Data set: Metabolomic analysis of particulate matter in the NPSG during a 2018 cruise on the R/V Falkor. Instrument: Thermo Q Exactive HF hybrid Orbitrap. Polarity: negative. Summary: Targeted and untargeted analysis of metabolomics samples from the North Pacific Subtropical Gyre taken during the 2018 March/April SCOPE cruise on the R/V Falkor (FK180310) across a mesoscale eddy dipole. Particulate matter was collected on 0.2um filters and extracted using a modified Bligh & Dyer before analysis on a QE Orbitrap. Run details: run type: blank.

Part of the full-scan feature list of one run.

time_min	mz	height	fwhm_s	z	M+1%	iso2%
17.27	277.130	1.1e5	27	-	-	-
17.29	61.027	2.1e5	22	-	-	-
17.29	173.083	1.4e5	14	-	-	-
17.29	138.030	1.1e5	6	-	-	-
17.29	139.050	1.1e5	23	-	-	-
17.29	108.056	9.8e4	17	-	-	-
17.32	227.328	1.5e5	5	-	-	-
17.32	233.191	9.4e4	9	-	-	-
17.37	101.023	1.3e5	17	-	-	-
17.38	61.009	1.4e5	14	-	-	-
17.38	166.054	9.4e4	9	-	-	-
17.38	272.925	9.3e4	8	-	-	-
17.40	346.872	1.0e5	7	-	-	-
17.41	143.107	1.6e5	171	-	-	-
17.41	78.918	1.1e5	21	-	-	-
17.41	249.970	8.8e4	13	-	-	-
17.43	61.017	3.3e5	34	-	-	-
17.43	60.974	1.5e5	42	-	-	-
17.43	89.023	8.9e4	12	-	-	-
17.47	163.062	8.0e5	4	-	-	-
17.47	120.056	7.3e5	4	-	-	-
17.47	121.051	7.2e5	4	-	-	-
17.47	81.045	6.5e5	4	-	-	-
17.47	107.024	6.5e5	4	-	-	-
17.47	123.055	6.5e5	4	-	-	-
17.47	110.035	6.0e5	5	-	-	-
17.47	82.040	6.0e5	4	-	-	-
17.47	157.051	6.0e5	4	-	-	-
17.47	124.051	5.9e5	4	-	-	-
17.47	95.024	5.9e5	4	-	-	-
17.47	65.997	5.8e5	6	-	-	-
17.47	175.062	5.5e5	4	-	-	-
17.47	108.019	5.5e5	4	-	-	-
17.47	118.040	5.5e5	5	-	-	-
17.47	133.051	5.2e5	6	-	-	-
17.47	159.067	4.8e5	4	-	-	-
17.47	61.001	4.8e5	13	-	-	-
17.47	111.055	4.8e5	4	-	-	-
17.47	121.040	4.7e5	4	-	-	-
17.47	93.008	4.6e5	4	-	-	-
17.47	162.066	4.5e5	4	-	-	-
17.47	97.040	4.2e5	6	-	-	-
17.47	149.046	4.1e5	4	-	-	-
17.47	125.035	4.0e5	6	-	-	-
17.47	177.077	3.8e5	5	-	-	-
17.47	138.066	3.5e5	6	-	-	-
17.47	160.051	3.3e5	5	-	-	-
17.47	152.046	3.3e5	10	-	-	-
17.47	111.019	3.1e5	6	-	-	-
17.47	99.019	3.0e5	11	-	-	-
17.47	69.008	2.9e5	12	-	-	-
17.47	173.046	2.9e5	4	-	-	-
17.47	123.019	2.8e5	8	-	-	-
17.47	166.061	2.7e5	6	-	-	-
17.47	150.030	2.7e5	5	-	-	-
17.47	172.062	2.6e5	17	-	-	-
17.47	146.035	2.6e5	6	-	-	-
17.47	164.046	2.5e5	5	-	-	-
17.47	94.004	2.5e5	12	-	-	-
17.47	120.019	2.4e5	8	-	-	-
17.47	140.046	2.3e5	17	-	-	-
17.47	96.056	2.3e5	7	-	-	-
17.47	138.030	1.9e5	14	-	-	-
17.47	113.035	1.7e5	15	-	-	-
17.47	84.008	1.7e5	16	-	-	-
17.47	94.029	1.6e5	12	-	-	-
17.47	133.059	1.5e5	21	-	-	-
17.47	108.056	1.5e5	8	-	-	-
17.47	185.082	9.3e4	23	-	-	-
17.50	60.957	2.8e5	57	-	-	-
17.50	129.091	1.0e5	31	-	-	-
17.55	60.870	4.6e5	10	-	-	-
17.56	134.071	1.4e5	30	-	-	-
17.56	227.329	1.3e5	9	-	-	-
17.60	61.998	1.5e5	13	-	-	-
17.61	114.019	1.8e5	17	-	-	-
17.61	135.970	1.0e5	15	-	-	-
17.63	134.035	5.8e5	8	-	-	-
17.63	171.067	5.0e5	5	-	-	-
17.63	130.040	4.5e5	7	-	-	-
17.63	82.040	3.4e5	7	-	-	-
17.63	189.078	3.3e5	7	-	-	-
17.63	186.078	3.2e5	7	-	-	-
17.63	93.008	2.4e5	6	-	-	-
17.63	161.046	1.7e5	6	-	-	-
17.63	160.062	1.3e5	6	-	-	-
17.63	60.979	1.2e5	17	-	-	-
17.63	184.062	1.2e5	6	-	-	-
17.63	94.963	1.0e5	25	-	-	-
17.64	116.024	1.3e5	7	-	-	-
17.66	61.027	2.3e5	31	-	-	-
17.66	164.082	1.2e5	6	-	-	-
17.66	166.054	9.9e4	16	-	-	-
17.72	213.073	1.0e5	8	-	-	-
17.75	61.009	1.2e5	11	-	-	-
17.75	60.978	1.0e5	8	-	-	-
17.75	99.044	9.6e4	17	-	-	-
17.76	60.957	2.5e5	16	-	-	-
17.76	114.935	1.8e5	30	-	-	-
17.76	96.969	1.1e5	31	-	-	-
17.78	101.023	1.1e5	30	-	-	-
17.82	133.059	1.0e5	12	-	-	-
17.84	198.956	9.8e4	6	-	-	-
17.86	141.965	1.1e5	8	-	-	-
17.86	208.949	1.0e5	72	-	-	-
17.89	129.055	9.2e4	14	-	-	-
17.92	107.024	7.1e5	4	-	-	-
17.92	65.997	7.1e5	4	-	-	-
17.92	81.045	6.9e5	4	-	-	-
17.92	124.051	6.1e5	4	-	-	-
17.92	95.024	6.0e5	5	-	-	-
17.92	150.066	6.0e5	9	-	-	-
17.92	159.067	5.8e5	6	-	-	-
17.92	175.062	5.8e5	5	-	-	-
17.92	123.055	5.7e5	4	-	-	-
17.92	110.035	5.5e5	4	-	-	-
17.92	108.019	5.1e5	5	-	-	-
17.92	98.024	4.7e5	4	-	-	-
17.92	125.035	4.5e5	5	-	-	-
17.92	138.066	4.5e5	5	-	-	-
17.92	189.078	4.4e5	5	-	-	-
17.92	149.046	4.3e5	5	-	-	-
17.92	107.043	4.3e5	6	-	-	-
17.92	133.051	4.3e5	11	-	-	-
17.92	93.008	4.2e5	6	-	-	-
17.92	111.055	4.2e5	5	-	-	-
17.92	121.040	4.2e5	9	-	-	-
17.92	111.019	3.8e5	4	-	-	-
17.92	146.035	3.4e5	10	-	-	-
17.92	177.077	3.4e5	7	-	-	-
17.92	202.073	3.0e5	13	-	-	-
17.92	119.024	2.8e5	14	-	-	-
17.92	116.024	2.8e5	8	-	-	-
17.92	113.034	2.7e5	5	-	-	-
17.92	190.073	2.7e5	10	-	-	-
17.92	161.046	2.7e5	11	-	-	-
17.92	166.061	2.6e5	9	-	-	-
17.92	216.089	2.3e5	9	-	-	-
17.92	150.030	2.2e5	7	-	-	-
17.92	123.019	2.2e5	10	-	-	-
17.92	135.055	2.1e5	10	-	-	-
17.92	134.071	2.1e5	6	-	-	-
17.92	198.078	2.1e5	17	-	-	-
17.92	138.030	2.1e5	24	-	-	-
17.92	140.046	2.0e5	12	-	-	-
17.92	127.050	1.9e5	6	-	-	-
17.92	191.057	1.8e5	15	-	-	-
17.92	96.056	1.8e5	15	-	-	-
17.92	94.029	1.8e5	16	-	-	-
17.92	160.062	1.7e5	17	-	-	-
17.92	114.019	1.6e5	48	-	-	-
17.92	174.067	1.6e5	35	-	-	-
17.92	147.030	1.6e5	12	-	-	-
17.92	203.093	1.5e5	36	-	-	-
17.92	184.062	1.5e5	7	-	-	-
17.92	108.056	1.5e5	25	-	-	-
17.92	193.073	1.4e5	16	-	-	-
17.92	135.030	1.3e5	12	-	-	-
17.92	84.008	1.3e5	24	-	-	-
17.92	228.089	1.2e5	10	-	-	-
17.92	108.039	1.2e5	13	-	-	-
17.92	151.062	1.0e5	7	-	-	-
17.92	249.970	9.6e4	28	-	-	-
17.93	99.044	8.9e4	8	-	-	-
17.95	63.999	1.1e5	13	-	-	-
17.96	157.051	4.8e5	10	-	-	-
17.96	158.046	1.2e5	9	-	-	-
17.96	215.074	1.2e5	29	-	-	-
17.96	185.082	1.0e5	5	-	-	-
17.98	158.008	9.4e4	9	-	-	-
17.99	157.015	1.5e5	48	-	-	-
18.01	100.039	1.1e5	24	-	-	-
18.01	135.970	9.2e4	17	-	-	-
18.02	60.957	2.5e5	33	-	-	-
18.02	110.043	1.2e5	16	-	-	-
18.02	214.080	1.1e5	45	-	-	-
18.04	166.054	9.0e4	11	-	-	-
18.07	191.093	1.3e5	17	-	-	-
18.07	60.977	1.2e5	5	-	-	-
18.07	210.059	9.1e4	22	-	-	-
18.07	180.957	9.1e4	14	-	-	-
18.15	60.870	4.9e5	16	-	-	-
18.15	61.010	1.1e5	7	-	-	-
18.15	85.028	9.7e4	12	-	-	-
18.16	127.050	1.1e5	8	-	-	-
18.16	117.019	1.0e5	17	-	-	-
18.16	110.024	9.5e4	10	-	-	-
18.19	61.004	1.9e5	20	-	-	-
18.19	61.005	1.5e5	11	-	-	-
18.21	61.001	6.1e5	10	-	-	-
18.21	64.000	1.2e5	6	-	-	-
18.22	96.911	1.3e5	14	-	-	-
18.22	96.969	9.8e4	15	-	-	-
18.24	121.028	1.4e5	46	-	-	-
18.24	185.082	1.3e5	18	-	-	-
18.24	233.191	1.1e5	12	-	-	-
18.24	200.094	1.1e5	15	-	-	-
18.24	174.974	9.9e4	19	-	-	-
18.31	92.024	7.7e5	11	-	-	-
18.31	131.035	7.7e5	6	-	-	-
18.31	122.035	7.5e5	11	-	-	-
18.31	134.035	7.4e5	6	-	-	-
18.31	130.040	6.9e5	6	-	-	-
18.31	105.045	6.2e5	15	-	-	-
18.31	118.040	5.7e5	6	-	-	-
18.31	159.067	5.0e5	6	-	-	-
18.31	189.078	4.6e5	6	-	-	-
18.31	90.009	4.3e5	5	-	-	-
18.31	157.051	4.2e5	6	-	-	-
18.31	175.062	4.1e5	6	-	-	-
18.31	186.078	3.9e5	6	-	-	-
18.31	93.008	3.8e5	5	-	-	-
18.31	162.066	3.8e5	7	-	-	-
18.31	137.035	3.7e5	4	-	-	-
18.31	187.062	3.7e5	6	-	-	-
18.31	146.071	2.9e5	7	-	-	-
18.31	150.030	2.8e5	6	-	-	-
18.31	144.056	2.7e5	31	-	-	-
18.31	172.062	2.2e5	36	-	-	-
18.31	120.019	1.9e5	16	-	-	-
18.31	164.046	1.9e5	16	-	-	-
18.31	135.055	1.8e5	16	-	-	-
18.31	140.046	1.7e5	6	-	-	-
18.31	165.077	1.7e5	14	-	-	-
18.31	188.057	1.7e5	11	-	-	-
18.31	178.061	1.7e5	5	-	-	-
18.31	69.008	1.6e5	13	-	-	-
18.31	113.034	1.6e5	12	-	-	-
18.31	127.050	1.4e5	13	-	-	-
18.31	156.056	1.3e5	13	-	-	-
18.31	96.056	1.3e5	28	-	-	-
18.31	134.071	1.2e5	8	-	-	-
18.31	184.062	1.1e5	5	-	-	-
18.31	142.040	9.8e4	10	-	-	-
18.33	205.072	1.5e5	16	-	-	-
18.36	191.057	1.3e5	25	-	-	-
18.36	142.962	1.3e5	30	-	-	-
18.38	61.027	2.4e5	27	-	-	-
18.38	149.962	1.3e5	45	-	-	-
18.38	105.935	9.2e4	19	-	-	-
18.39	61.017	3.2e5	12	-	-	-
18.39	215.074	9.3e4	19	-	-	-
18.41	60.967	3.5e5	12	-	-	-
18.41	89.013	1.7e5	17	-	-	-
18.42	60.974	1.5e5	62	-	-	-
18.44	61.010	1.7e5	19	-	-	-
18.44	138.030	1.3e5	8	-	-	-
18.44	110.024	1.2e5	10	-	-	-
18.47	135.970	1.2e5	32	-	-	-
18.50	135.944	2.6e5	69	-	-	-
18.50	100.039	1.0e5	15	-	-	-
18.51	137.940	1.1e5	61	-	-	-
18.53	213.073	1.2e5	26	-	-	-
18.54	227.327	1.5e5	19	-	-	-
18.54	184.937	1.3e5	41	-	-	-
18.56	164.046	1.4e5	12	-	-	-
18.56	101.023	1.3e5	18	-	-	-
18.57	89.013	9.2e4	6	-	-	-
18.59	61.001	4.5e5	5	-	-	-
18.61	64.000	9.8e4	16	-	-	-
18.62	60.870	5.4e5	17	-	-	-
18.70	61.017	2.8e5	8	-	-	-
18.71	69.008	1.4e5	19	-	-	-
18.71	61.005	1.3e5	6	-	-	-
18.71	60.976	1.2e5	15	-	-	-
18.71	165.077	1.1e5	25	-	-	-
18.73	215.074	1.0e5	13	-	-	-
18.73	116.933	9.9e4	18	-	-	-
18.76	272.924	1.1e5	40	-	-	-
18.76	161.082	9.5e4	16	-	-	-
18.76	78.918	9.0e4	15	-	-	-
18.77	67.029	1.4e5	13	-	-	-
18.77	178.062	1.3e5	15	-	-	-
18.77	104.024	1.2e5	7	-	-	-
18.77	120.019	1.1e5	22	-	-	-
18.77	144.975	8.9e4	21	-	-	-
18.80	93.008	3.3e5	6	-	-	-
18.80	89.013	1.9e5	12	-	-	-
18.80	184.062	1.6e5	29	-	-	-
18.80	191.093	1.4e5	16	-	-	-
18.80	185.082	1.3e5	25	-	-	-
18.80	193.073	1.2e5	30	-	-	-
18.80	199.062	1.1e5	7	-	-	-
18.82	61.027	2.4e5	15	-	-	-
18.82	256.947	1.4e5	80	-	-	-
18.82	96.969	1.1e5	35	-	-	-
18.82	112.039	1.0e5	15	-	-	-
18.84	61.009	1.3e5	13	-	-	-
18.87	61.002	3.7e5	18	-	-	-
18.87	203.093	1.6e5	31	-	-	-
18.87	156.056	1.2e5	9	-	-	-
18.87	228.089	1.1e5	11	-	-	-
18.87	188.057	1.0e5	30	-	-	-
18.87	204.089	9.1e4	16	-	-	-
18.88	131.035	6.5e5	14	-	-	-
18.88	130.040	4.7e5	17	-	-	-
18.88	147.067	2.7e5	5	-	-	-
18.88	146.035	2.2e5	10	-	-	-
18.88	215.074	1.2e5	10	-	-	-
18.88	119.060	9.4e4	11	-	-	-
18.90	61.017	3.2e5	11	-	-	-
18.90	60.967	2.1e5	38	-	-	-
18.90	60.967	1.8e5	13	-	-	-
18.90	129.055	1.2e5	78	-	-	-
18.91	61.009	1.7e5	44	-	-	-
18.91	214.080	9.9e4	40	-	-	-
18.93	60.870	5.1e5	13	-	-	-
18.93	121.028	1.5e5	10	-	-	-
18.94	101.034	9.9e4	10	-	-	-
18.94	89.023	9.3e4	9	-	-	-
18.97	199.170	1.1e5	17	-	-	-
18.99	80.916	1.3e5	49	-	-	-
18.99	174.067	1.1e5	17	-	-	-
19.00	60.974	1.5e5	15	-	-	-
19.02	133.040	2.4e5	8	-	-	-
19.02	198.078	1.8e5	25	-	-	-
19.02	89.013	1.7e5	16	-	-	-
19.02	135.055	1.7e5	8	-	-	-
19.02	191.057	1.6e5	19	-	-	-
19.02	210.078	1.0e5	23	-	-	-
19.03	94.963	1.2e5	86	-	-	-
19.03	214.933	1.1e5	7	-	-	-
19.05	108.019	5.5e5	4	-	-	-
19.05	111.019	3.8e5	4	-	-	-
19.05	108.038	1.3e5	6	-	-	-
19.05	94.913	1.1e5	11	-	-	-
19.05	96.911	9.9e4	14	-	-	-
19.07	60.870	4.2e5	6	-	-	-
19.07	280.906	1.1e5	18	-	-	-
19.07	63.999	1.1e5	6	-	-	-
19.08	61.036	2.2e5	22	-	-	-
19.08	120.019	1.2e5	17	-	-	-
19.08	228.089	1.2e5	10	-	-	-
19.08	225.089	8.9e4	6	-	-	-
19.10	61.027	2.6e5	15	-	-	-
19.10	249.970	1.1e5	18	-	-	-
19.10	322.919	9.5e4	7	-	-	-
19.11	174.974	1.4e5	45	-	-	-
19.11	183.067	1.0e5	34	-	-	-
19.16	84.019	1.0e5	6	-	-	-
19.16	215.074	9.3e4	10	-	-	-
19.20	60.870	4.0e5	6	-	-	-
19.20	76.987	1.4e5	10	-	-	-
19.20	100.039	1.2e5	40	-	-	-
19.20	108.039	1.1e5	19	-	-	-
19.22	173.082	1.4e5	38	-	-	-
19.22	108.056	1.4e5	30	-	-	-
19.22	265.910	1.2e5	5	-	-	-
19.22	199.170	1.0e5	15	-	-	-
19.25	61.027	2.4e5	9	-	-	-
19.25	107.037	1.1e5	13	-	-	-
19.25	214.933	1.1e5	6	-	-	-
19.25	192.972	1.0e5	9	-	-	-
19.25	96.969	9.8e4	24	-	-	-
19.25	149.994	9.3e4	15	-	-	-
19.25	272.925	9.3e4	20	-	-	-
19.25	137.940	8.9e4	10	-	-	-
19.26	60.983	8.0e5	6	-	-	-
19.26	61.012	1.0e5	14	-	-	-
19.26	78.918	9.5e4	9	-	-	-
19.26	89.023	9.2e4	7	-	-	-
19.28	92.024	7.6e5	11	-	-	-
19.28	158.007	1.2e5	9	-	-	-
19.28	135.067	9.7e4	14	-	-	-
19.30	134.981	4.7e5	15	-	-	-
19.31	61.005	1.8e5	16	-	-	-
19.33	66.009	6.8e5	6	-	-	-
19.33	95.024	5.8e5	6	-	-	-
19.33	157.051	4.3e5	24	-	-	-
19.33	86.024	3.8e5	43	-	-	-
19.33	189.078	3.1e5	5	-	-	-
19.33	99.019	2.8e5	6	-	-	-
19.33	137.035	2.6e5	35	-	-	-
19.33	114.019	2.2e5	29	-	-	-
19.33	140.046	2.2e5	7	-	-	-
19.33	94.004	2.1e5	8	-	-	-
19.33	138.030	2.0e5	15	-	-	-
19.33	193.073	1.7e5	13	-	-	-
19.33	113.034	1.6e5	21	-	-	-
19.33	127.050	1.4e5	33	-	-	-
19.33	112.039	1.3e5	8	-	-	-
19.33	165.077	1.3e5	14	-	-	-
19.33	104.024	1.2e5	9	-	-	-
19.33	188.057	1.1e5	4	-	-	-
19.33	135.030	1.0e5	6	-	-	-
19.33	94.913	1.0e5	12	-	-	-
19.33	98.035	9.7e4	13	-	-	-
19.34	120.019	1.0e5	11	-	-	-
19.36	248.922	1.7e5	8	-	-	-
19.37	157.015	1.4e5	47	-	-	-
19.37	166.054	9.0e4	10	-	-	-
19.39	60.870	5.6e5	10	-	-	-
19.39	198.956	1.6e5	26	-	-	-
19.39	173.977	1.2e5	58	-	-	-
19.39	143.071	1.2e5	8	-	-	-
19.39	230.105	9.5e4	7	-	-	-
19.40	225.089	9.4e4	10	-	-	-
19.42	142.040	8.8e4	7	-	-	-
19.43	61.010	1.7e5	11	-	-	-
19.43	214.933	1.3e5	11	-	-	-
